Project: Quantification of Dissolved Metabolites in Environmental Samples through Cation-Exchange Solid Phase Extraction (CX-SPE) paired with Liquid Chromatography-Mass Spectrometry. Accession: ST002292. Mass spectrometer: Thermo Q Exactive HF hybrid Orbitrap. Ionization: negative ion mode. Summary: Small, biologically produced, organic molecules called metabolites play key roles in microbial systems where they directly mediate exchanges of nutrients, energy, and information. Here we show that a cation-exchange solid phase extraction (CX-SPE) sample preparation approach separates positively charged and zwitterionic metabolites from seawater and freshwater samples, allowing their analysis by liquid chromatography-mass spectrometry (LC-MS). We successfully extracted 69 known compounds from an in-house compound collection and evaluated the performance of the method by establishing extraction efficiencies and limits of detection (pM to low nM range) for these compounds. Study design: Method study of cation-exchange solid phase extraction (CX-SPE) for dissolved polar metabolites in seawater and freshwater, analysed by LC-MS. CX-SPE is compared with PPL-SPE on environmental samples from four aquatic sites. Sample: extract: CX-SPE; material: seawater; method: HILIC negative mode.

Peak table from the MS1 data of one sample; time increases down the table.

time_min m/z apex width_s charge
7.08 194.994 7.0e4 23 -
7.10 355.098 1.5e5 233 -
7.10 185.045 6.6e4 67 -
7.10 94.996 5.4e4 52 -
7.10 133.065 4.9e4 18 -
7.10 166.093 3.9e4 129 -
7.10 167.002 3.7e4 8 -
7.10 228.932 3.5e4 9 -
7.12 108.995 4.3e4 65 -
7.12 74.961 3.7e4 11 -
7.13 221.154 4.4e4 45 -
7.15 133.051 2.7e5 5 -
7.15 135.067 1.3e5 4 -
7.15 149.046 1.1e5 4 -
7.15 191.057 5.1e4 41 -
7.15 151.062 4.4e4 12 -
7.15 122.071 4.0e4 22 -
7.16 103.039 2.4e5 24 -
7.16 70.029 6.8e4 15 -
7.16 61.027 6.2e4 18 -
7.16 225.089 5.9e4 10 -
7.16 227.122 5.3e4 10 -
7.16 310.130 5.2e4 107 -
7.16 164.046 4.5e4 22 -
7.18 214.018 2.5e5 14 -
7.18 141.001 1.3e5 15 -
7.18 227.093 9.5e4 109 -
7.18 242.013 5.2e4 14 -
7.19 61.115 1.5e5 28 -
7.19 140.071 1.4e5 67 -
7.19 171.947 5.7e4 13 -
7.19 134.046 3.5e4 38 -
7.21 94.996 5.0e4 24 -
7.21 100.960 4.2e4 32 -
7.23 167.053 1.8e5 17 -
7.23 379.138 5.4e4 56 -
7.23 127.075 3.4e4 9 -
7.24 61.997 2.5e5 5 -
7.26 124.001 4.5e4 66 -
7.27 87.044 2.4e5 250 -
7.27 107.043 2.1e5 9 -
7.27 133.051 1.9e5 6 -
7.27 66.009 1.6e5 8 -
7.27 90.009 1.4e5 4 -
7.27 108.019 1.2e5 5 -
7.27 149.046 1.2e5 5 -
7.27 121.040 1.0e5 9 -
7.27 189.078 1.0e5 9 -
7.27 257.240 4.6e4 55 -
7.27 108.039 4.5e4 17 -
7.27 150.030 4.4e4 11 -
7.27 188.057 4.1e4 16 -
7.27 191.093 4.0e4 16 -
7.27 203.093 3.8e4 9 -
7.27 200.057 3.7e4 6 -
7.27 228.932 3.5e4 19 -
7.27 243.100 3.5e4 4 -
7.29 135.067 1.1e5 9 -
7.29 202.073 7.3e4 11 -
7.29 123.019 6.7e4 17 -
7.29 76.987 6.5e4 12 -
7.29 104.024 5.6e4 6 -
7.29 69.008 4.9e4 16 -
7.29 138.030 3.8e4 18 -
7.31 471.944 5.9e4 39 -
7.31 61.036 4.8e4 15 -
7.31 124.990 4.2e4 14 -
7.31 366.036 4.1e4 23 -
7.31 116.071 3.9e4 7 -
7.31 326.188 3.6e4 49 -
7.31 229.072 3.4e4 21 -
7.32 170.101 4.6e4 81 -
7.34 131.083 1.5e5 15 -
7.35 288.058 7.1e4 111 -
7.35 226.010 4.9e4 34 -
7.35 190.002 4.7e4 14 -
7.37 112.039 4.4e4 46 -
7.37 228.070 4.2e4 74 -
7.37 208.043 4.1e4 83 -
7.40 101.060 1.7e5 52 -
7.40 156.056 4.9e4 12 -
7.40 123.067 4.6e4 7 -
7.40 95.060 3.6e4 18 -
7.41 184.109 9.6e4 56 -
7.41 191.997 9.6e4 11 -
7.41 144.066 7.2e4 29 -
7.41 61.017 6.4e4 9 -
7.43 167.053 1.4e5 9 -
7.43 125.899 5.9e4 23 -
7.43 133.065 4.0e4 34 -
7.45 193.050 6.7e4 13 -
7.46 131.035 2.6e5 4 -
7.46 138.019 9.2e4 15 -
7.46 149.060 4.5e4 14 -
7.46 204.088 4.3e4 11 -
7.48 114.935 2.7e5 6 -
7.48 200.173 3.6e4 29 -
7.49 141.000 1.2e5 13 -
7.51 130.050 3.8e4 20 -
7.52 152.986 2.4e5 10 -
